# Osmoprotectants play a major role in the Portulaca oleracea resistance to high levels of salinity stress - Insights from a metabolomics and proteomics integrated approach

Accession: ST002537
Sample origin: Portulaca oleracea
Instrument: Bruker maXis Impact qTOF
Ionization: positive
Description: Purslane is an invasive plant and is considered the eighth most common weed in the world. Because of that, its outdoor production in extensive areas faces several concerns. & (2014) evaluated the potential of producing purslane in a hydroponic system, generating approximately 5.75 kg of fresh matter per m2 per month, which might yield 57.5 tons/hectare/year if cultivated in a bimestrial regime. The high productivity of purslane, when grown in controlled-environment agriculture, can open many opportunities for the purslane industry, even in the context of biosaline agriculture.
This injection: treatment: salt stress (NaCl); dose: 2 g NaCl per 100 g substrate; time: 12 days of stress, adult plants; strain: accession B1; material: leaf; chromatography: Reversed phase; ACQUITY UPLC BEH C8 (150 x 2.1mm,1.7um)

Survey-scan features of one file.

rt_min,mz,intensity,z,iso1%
16.91,687.649,2.0e3,-,-
16.91,299.259,1.0e3,-,-
16.91,424.896,8.2e2,-,-
16.92,898.725,1.0e3,-,-
16.92,482.406,1.0e3,-,-
16.93,811.759,1.3e3,-,-
16.93,831.685,1.1e3,-,-
16.93,816.928,8.4e2,-,-
16.94,800.750,1.2e3,-,-
16.95,874.970,1.1e3,-,-
16.95,720.192,1.0e3,-,-
16.95,841.725,9.7e2,-,-
16.95,707.575,9.4e2,-,-
16.97,780.560,1.3e3,-,-
16.97,356.909,1.1e3,-,-
16.97,623.031,1.0e3,-,-
16.97,805.710,8.3e2,-,-
16.97,801.753,8.2e2,-,-
16.97,838.601,1.2e3,-,-
16.97,783.644,9.3e2,-,-
16.97,954.686,8.6e2,-,-
16.98,430.245,1.1e3,-,-
16.98,763.718,1.1e3,-,-
16.99,867.622,1.0e3,-,-
17.00,810.756,2.2e3,-,-
17.00,837.775,1.7e3,-,-
17.00,669.619,9.8e2,-,-
17.00,433.333,8.8e2,-,-
17.00,925.663,8.7e2,-,-
17.00,1521.971,8.2e2,-,-
17.02,834.829,1.1e3,-,-
17.03,912.803,9.0e2,-,-
17.04,778.234,1.1e3,-,-
17.04,836.275,9.5e2,-,-
17.04,897.143,9.2e2,-,-
17.05,550.629,9.6e2,-,-
17.06,700.844,1.1e3,-,-
17.06,300.896,1.0e3,-,-
17.06,681.493,1.0e3,-,-
17.06,838.780,9.2e2,-,-
17.06,751.538,8.6e2,-,-
17.07,489.807,1.6e3,-,-
17.07,393.297,1.6e3,-,-
17.07,513.843,1.3e3,-,-
17.07,857.701,1.3e3,-,-
17.07,531.853,1.2e3,-,-
17.07,955.689,8.8e2,-,-
17.07,758.553,9.1e2,3,94
17.07,839.101,8.7e2,-,-
17.09,836.771,2.0e3,-,-
17.09,950.832,1.1e3,-,-
17.10,816.594,1.0e3,-,-
17.11,781.060,8.9e2,-,-
17.12,951.837,1.1e3,-,-
17.12,664.466,8.3e2,-,-
17.13,700.512,8.1e2,-,-
17.14,367.114,1.0e3,-,-
17.14,361.029,8.6e2,-,-
17.15,297.243,1.4e3,-,-
17.15,304.897,1.0e3,-,-
17.15,841.725,9.6e2,-,-
17.16,880.746,2.2e3,1,49
17.16,587.359,1.1e3,-,-
17.16,681.162,8.4e2,3,103
17.17,482.405,8.7e2,-,-
17.17,356.909,8.6e2,-,-
17.17,874.969,8.3e2,-,-
17.18,489.807,1.4e3,-,-
17.18,306.895,1.2e3,-,-
17.18,453.785,9.4e2,-,-
17.18,722.514,8.7e2,-,-
17.18,290.184,8.4e2,-,-
17.18,424.897,8.2e2,-,-
17.19,923.738,2.3e3,1,46
17.19,797.580,8.7e2,-,-
17.19,353.267,8.0e2,-,-
17.20,898.784,1.0e3,-,-
17.20,522.598,9.6e2,-,-
17.22,344.228,9.1e2,-,-
17.22,554.589,8.1e2,-,-
17.22,752.039,1.1e3,-,-
17.22,759.221,9.8e2,-,-
17.23,304.897,1.1e3,-,-
17.23,777.898,9.8e2,-,-
17.23,458.264,8.3e2,-,-
17.24,438.380,1.0e3,-,-
17.25,549.407,1.3e3,-,-
17.25,867.621,8.2e2,-,-
17.25,468.390,8.1e2,-,-
17.26,381.298,1.3e3,-,-
17.26,823.758,9.2e2,-,-
17.26,719.857,9.2e2,3,76
17.27,719.600,2.0e3,-,-
17.27,925.663,8.9e2,-,-
17.27,855.623,1.1e3,-,-
17.28,862.787,2.0e3,-,-
17.28,838.601,1.2e3,-,-
17.29,531.853,1.1e3,-,-
17.30,739.539,1.1e3,-,-
17.30,896.643,9.4e2,-,-
17.32,863.790,1.7e3,-,-
17.32,908.866,1.1e3,-,-
17.32,299.258,8.7e2,-,-
17.33,698.673,1.6e3,-,-
17.33,883.715,1.1e3,-,-
17.33,500.519,9.6e2,-,-
17.34,701.698,1.6e3,-,-
17.34,838.781,8.6e2,-,-
17.35,470.333,1.3e3,-,-
17.35,297.243,1.0e3,-,-
17.36,705.650,1.3e3,1,65
17.36,809.578,1.3e3,-,-
17.36,483.494,1.2e3,-,-
17.36,523.864,1.0e3,-,-
17.36,720.600,9.6e2,-,-
17.36,654.332,9.4e2,-,-
17.37,721.625,1.3e3,1,74
17.37,780.558,1.1e3,-,-
17.37,700.697,1.7e3,-,-
17.37,834.757,1.0e3,-,-
17.37,300.896,9.6e2,-,-
17.38,750.734,1.1e3,-,-
17.39,810.082,8.8e2,-,-
17.39,739.203,8.2e2,-,-
17.40,934.881,1.3e3,-,-
17.40,955.186,1.0e3,-,-
17.41,344.228,8.9e2,-,-
17.41,751.739,8.6e2,-,-
17.42,868.123,8.5e2,-,-
17.42,356.910,9.6e2,-,-
17.42,897.144,9.0e2,-,-
17.42,308.193,8.2e2,-,-
17.43,367.114,9.0e2,-,-
17.45,797.247,8.7e2,-,-
17.45,720.192,8.1e2,-,-
17.46,984.206,1.0e3,-,-
17.47,710.685,1.3e3,1,66
17.47,888.803,1.2e3,-,-
17.47,935.884,1.2e3,-,-
17.47,715.638,9.6e2,-,-
17.47,896.644,9.3e2,-,-
17.47,550.628,8.1e2,-,-
17.48,836.611,8.2e2,-,-
17.49,739.539,1.1e3,-,-
17.49,438.377,9.3e2,-,-
17.49,939.838,8.4e2,-,-
17.50,433.331,9.6e2,-,-
17.51,869.699,9.4e2,-,-
17.51,430.913,8.2e2,-,-
17.52,834.754,1.1e3,-,-
17.52,603.550,8.0e2,-,-
17.53,681.495,9.6e2,-,-
17.53,984.707,8.6e2,-,-
17.54,836.275,1.1e3,-,-
17.54,700.660,1.1e3,-,-
17.54,830.731,9.7e2,-,-
17.55,873.721,1.0e3,-,-
17.55,704.634,1.0e3,-,-
17.55,479.239,8.4e2,-,-
17.56,1013.227,1.0e3,-,-
17.56,722.517,1.0e3,2,63
17.56,871.572,8.7e2,-,-
17.57,932.779,9.5e2,-,-
17.57,566.595,8.8e2,-,-
17.57,955.690,8.5e2,-,-
17.57,921.729,1.0e3,-,-
17.57,587.574,9.1e2,-,-
17.57,1071.271,9.0e2,-,-
17.58,809.581,1.0e3,-,-
17.59,947.748,2.0e3,-,-
17.59,845.701,2.0e3,1,68
17.59,829.726,1.3e3,-,-
17.59,505.855,8.2e2,-,-
17.60,565.594,1.8e3,-,-
17.60,826.779,1.3e3,-,-
17.60,873.732,1.0e3,-,-
17.61,461.363,1.1e3,-,-
17.61,719.858,8.8e2,-,-
17.62,948.751,1.7e3,1,59
17.62,931.774,1.4e3,-,-
17.62,816.928,1.0e3,-,-
17.62,1042.250,8.2e2,-,-
17.62,852.794,1.9e3,-,-
17.62,361.029,1.1e3,-,-
17.62,739.873,8.6e2,-,-
17.64,855.742,2.2e3,1,68
17.64,582.620,1.2e3,-,-
17.65,430.245,1.1e3,-,-
17.65,300.896,9.7e2,-,-
17.66,1027.847,1.1e3,1,92
17.66,433.333,8.6e2,-,-
17.67,872.721,2.0e3,-,-
17.67,923.013,1.4e3,-,-
17.67,752.040,1.0e3,-,-
17.67,984.209,8.6e2,-,-
17.67,368.426,8.8e2,-,-
17.67,897.143,8.6e2,-,-
17.68,838.601,1.2e3,-,-
17.69,591.608,9.2e2,-,-
17.70,868.123,1.1e3,-,-
17.70,809.579,1.1e3,-,-
17.70,378.903,9.7e2,-,-
17.70,700.510,9.5e2,-,-
17.70,458.264,8.9e2,-,-
17.71,1043.821,1.6e3,-,-
17.71,675.606,1.5e3,-,-
17.71,723.019,8.6e2,-,-
17.72,491.839,1.1e3,-,-
17.72,367.114,1.0e3,-,-
17.72,711.684,9.3e2,-,-
17.72,468.390,9.2e2,-,-
17.73,1024.900,1.2e3,-,-
17.73,832.725,1.0e3,-,-
17.73,816.751,9.4e2,-,-
17.74,692.584,1.1e3,-,-
17.74,1044.826,1.0e3,-,-
17.74,781.059,9.4e2,-,-
17.75,811.794,1.4e3,-,-
17.75,751.537,1.2e3,-,-
17.76,795.701,1.2e3,-,-
17.76,954.685,8.8e2,-,-
17.77,811.674,2.0e3,1,61
17.77,522.598,1.0e3,-,-
17.77,914.820,9.9e2,-,-
17.77,797.915,8.7e2,-,-
17.77,790.746,1.2e3,-,-
17.78,815.746,1.5e3,-,-
17.78,545.508,1.4e3,1,54
17.78,791.747,1.1e3,-,-
17.78,1013.228,8.7e2,-,-
17.79,690.620,1.8e3,-,-
17.79,430.245,1.2e3,-,-
17.79,732.615,8.2e2,-,-
17.79,673.591,8.1e2,-,-
17.80,810.791,2.0e3,-,-
17.80,691.580,2.0e3,-,-
17.81,410.387,1.9e3,-,-
17.81,395.367,1.3e3,-,-
17.81,671.657,8.7e2,-,-
17.82,831.721,1.9e3,-,-
17.82,711.549,1.7e3,-,-
17.82,926.165,8.7e2,-,-
17.82,983.705,8.1e2,-,-
17.83,896.642,1.0e3,-,-
17.83,758.886,9.2e2,-,-
17.83,458.263,8.2e2,-,-
17.84,712.552,1.3e3,-,-
17.84,731.611,1.3e3,-,-
17.84,715.638,1.1e3,-,-
17.84,670.650,1.1e3,-,-
17.84,948.781,8.8e2,-,-
17.84,344.229,8.6e2,-,-
17.84,526.431,8.3e2,-,-
17.84,836.276,8.3e2,-,-
17.84,874.967,8.2e2,-,-
17.85,345.133,1.9e3,-,-
17.85,883.766,1.5e3,-,-
17.85,356.910,1.2e3,-,-
17.85,900.739,1.0e3,-,-
17.85,719.854,9.4e2,-,-
17.85,700.843,8.6e2,-,-
17.86,794.775,1.1e3,-,-
17.86,780.558,1.0e3,-,-
17.86,1042.249,8.6e2,-,-
17.86,664.466,1.0e3,-,-
17.86,523.865,9.6e2,-,-
17.87,676.609,1.2e3,-,-
17.87,839.102,1.0e3,-,-
17.87,925.664,1.0e3,-,-
17.87,430.913,8.8e2,-,-
17.87,417.265,8.4e2,-,-
17.87,855.959,8.2e2,-,-
17.89,513.843,1.3e3,-,-
17.89,984.209,1.1e3,2,72
17.89,671.657,8.7e2,-,-
17.91,393.298,1.2e3,-,-
17.91,695.575,1.0e3,-,-
17.91,810.757,1.0e3,-,-
17.91,900.800,8.4e2,-,-
17.92,961.900,1.4e3,-,-
17.92,868.123,1.0e3,-,-
17.92,438.380,8.4e2,-,-
17.92,681.161,8.0e2,-,-
17.93,587.359,1.1e3,-,-
17.93,1012.731,9.5e2,-,-
17.93,810.081,8.9e2,-,-
17.93,297.243,8.8e2,-,-
17.93,836.609,8.2e2,-,-
17.93,974.765,8.1e2,-,-
17.94,491.837,9.9e2,-,-
17.94,739.539,9.6e2,-,-
17.95,982.829,8.2e2,-,-
17.96,778.233,9.7e2,3,86
17.96,905.831,9.5e2,-,-
17.96,654.332,9.5e2,-,-
17.96,441.299,8.7e2,-,-
17.96,719.857,8.5e2,3,118
17.96,952.835,1.4e3,1,86
17.96,358.369,1.1e3,-,-
17.96,836.276,9.1e2,-,-
17.96,1521.973,8.1e2,-,-
17.97,867.622,1.1e3,-,-
17.97,681.494,1.0e3,-,-
17.98,339.346,1.4e3,-,-
17.98,722.516,1.0e3,-,-
17.98,816.592,8.2e2,3,118
17.99,667.716,9.7e2,-,-
17.99,955.186,9.3e2,-,-
17.99,973.766,9.2e2,-,-
18.00,834.715,1.4e3,1,66
18.00,981.825,1.2e3,-,-
18.00,874.787,9.2e2,-,-
18.00,739.873,8.1e2,-,-
18.01,759.222,1.2e3,-,-
18.01,824.821,1.0e3,-,-
18.01,758.552,8.6e2,-,-
18.01,693.497,8.5e2,-,-
18.01,960.897,1.9e3,-,-
18.02,430.244,1.4e3,-,-
18.02,523.864,8.4e2,-,-
18.03,751.537,8.7e2,2,115
18.04,828.783,1.2e3,-,-
18.04,987.915,8.3e2,-,-
18.05,790.746,1.4e3,1,66
18.05,855.627,1.1e3,-,-
18.05,649.686,9.2e2,-,-
18.05,954.687,8.8e2,-,-
18.06,839.790,1.0e3,-,-
18.06,433.332,9.4e2,-,-
18.06,479.239,9.0e2,-,-
18.06,781.060,8.9e2,-,-
18.07,666.713,1.6e3,-,-
18.07,671.665,1.1e3,-,-
18.07,810.757,9.8e2,-,-
18.07,897.144,9.6e2,-,-
18.07,984.206,8.8e2,-,-
18.08,378.901,9.3e2,-,-
18.08,438.380,8.3e2,-,-
18.09,838.786,1.4e3,-,-
18.09,739.874,9.3e2,-,-
18.09,865.808,9.1e2,-,-
18.10,809.579,8.8e2,-,-
18.11,367.115,1.0e3,-,-
18.11,687.641,9.5e2,-,-
18.13,308.194,1.0e3,-,-
18.13,864.803,1.0e3,-,-
18.13,361.028,8.6e2,-,-
18.14,969.769,2.0e3,-,-
18.14,424.896,1.2e3,-,-
18.15,705.639,1.4e3,-,-
18.16,859.716,9.8e2,-,-
18.16,344.229,9.2e2,-,-
18.16,955.184,8.6e2,-,-
18.17,306.895,1.3e3,-,-
18.18,987.749,1.0e3,-,-
18.20,709.590,9.4e2,-,-
18.20,908.776,9.2e2,-,-
18.20,971.777,9.0e2,-,-
18.21,430.915,9.1e2,-,-
18.21,395.368,8.8e2,-,-
18.21,473.830,8.8e2,-,-
18.21,664.466,8.4e2,-,-
18.21,297.243,8.3e2,-,-
18.21,929.836,1.0e3,-,-
18.23,304.897,1.2e3,-,-
18.25,986.747,2.0e3,-,-
18.26,704.635,1.8e3,-,-
18.26,928.834,1.5e3,-,-
18.26,966.820,1.9e3,-,-
18.26,362.927,1.6e3,-,-
18.26,316.870,9.7e2,-,-
18.27,712.552,9.5e2,-,-
18.28,368.883,9.1e2,-,-
18.30,970.772,1.5e3,-,-
18.31,470.335,1.0e3,-,-
18.33,378.901,9.4e2,-,-
18.35,949.765,1.2e3,-,-
18.36,300.896,1.6e3,-,-
18.38,623.034,1.0e3,-,-
18.39,344.229,1.1e3,-,-
18.40,908.781,8.1e2,-,-
18.41,345.134,1.1e3,-,-
18.41,929.836,1.0e3,-,-
18.44,372.321,1.0e3,-,-
18.46,531.854,1.6e3,-,-
18.46,379.015,1.5e3,-,-
18.46,495.833,1.3e3,-,-
18.46,492.840,8.0e2,-,-
18.46,1521.976,8.6e2,-,-
18.46,485.812,8.2e2,-,-
18.51,306.854,2.0e3,-,-
18.53,513.844,1.5e3,-,-
18.53,488.824,1.1e3,-,-
18.53,322.951,8.9e2,-,-
18.53,428.800,8.1e2,-,-
18.54,453.786,2.0e3,-,-
18.56,509.849,1.4e3,-,-
18.57,304.898,9.1e2,-,-
18.59,297.879,1.0e3,-,-
18.61,426.804,8.3e2,-,-
